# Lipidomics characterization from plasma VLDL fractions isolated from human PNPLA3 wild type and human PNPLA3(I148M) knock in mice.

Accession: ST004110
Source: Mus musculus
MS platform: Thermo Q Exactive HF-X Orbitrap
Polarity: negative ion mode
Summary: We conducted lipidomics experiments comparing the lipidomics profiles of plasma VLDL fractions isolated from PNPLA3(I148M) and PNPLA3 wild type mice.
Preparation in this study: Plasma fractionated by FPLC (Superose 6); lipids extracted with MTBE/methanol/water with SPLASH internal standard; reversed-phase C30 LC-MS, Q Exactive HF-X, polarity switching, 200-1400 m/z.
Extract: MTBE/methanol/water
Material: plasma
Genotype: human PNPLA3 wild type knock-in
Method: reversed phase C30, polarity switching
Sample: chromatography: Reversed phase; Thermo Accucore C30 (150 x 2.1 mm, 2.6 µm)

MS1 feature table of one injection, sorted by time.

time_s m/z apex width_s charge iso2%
1019 238.0079 8.6e4 15 - -
1019 375.0985 8.4e4 15 - -
1020 756.9456 1.4e5 121 - -
1020 471.9436 1.2e5 80 - -
1020 230.0977 1.1e5 38 - -
1020 580.5769 9.7e4 9 - -
1022 249.0071 2.9e5 5 - -
1022 414.1252 9.9e4 17 - -
1022 796.6343 9.8e4 10 - -
1023 248.9381 2.6e5 6 - -
1023 731.6205 2.3e5 27 - -
1023 249.1210 9.8e4 11 - -
1023 397.3694 8.9e4 16 - -
1024 710.6499 1.1e5 17 - -
1024 616.8710 9.3e4 6 - -
1025 761.6403 2.9e5 13 1 -
1025 224.8896 1.9e5 46 - -
1025 581.5332 9.3e4 6 - -
1025 342.0534 8.2e4 20 - -
1025 411.3854 8.0e4 15 - -
1026 925.6650 1.3e5 6 - -
1026 455.1520 1.2e5 62 - -
1026 540.9242 1.1e5 28 - -
1026 640.8108 1.1e5 17 - -
1026 552.9430 9.2e4 49 - -
1026 553.4831 8.7e4 3 - -
1026 579.4834 8.2e4 8 - -
1027 245.9891 1.2e5 17 - -
1028 844.9487 8.2e4 13 - -
1029 694.6565 2.7e5 14 - -
1029 287.0694 1.2e5 10 - -
1029 582.9097 9.3e4 28 - -
1029 345.9831 8.4e4 25 - -
1029 498.7850 1.3e5 6 - -
1029 483.4699 9.1e4 14 - -
1030 248.9495 3.0e5 28 - -
1030 357.1531 1.2e5 29 - -
1030 621.6198 9.6e4 24 - -
1030 257.1257 9.2e4 7 - -
1030 964.8755 8.5e4 4 - -
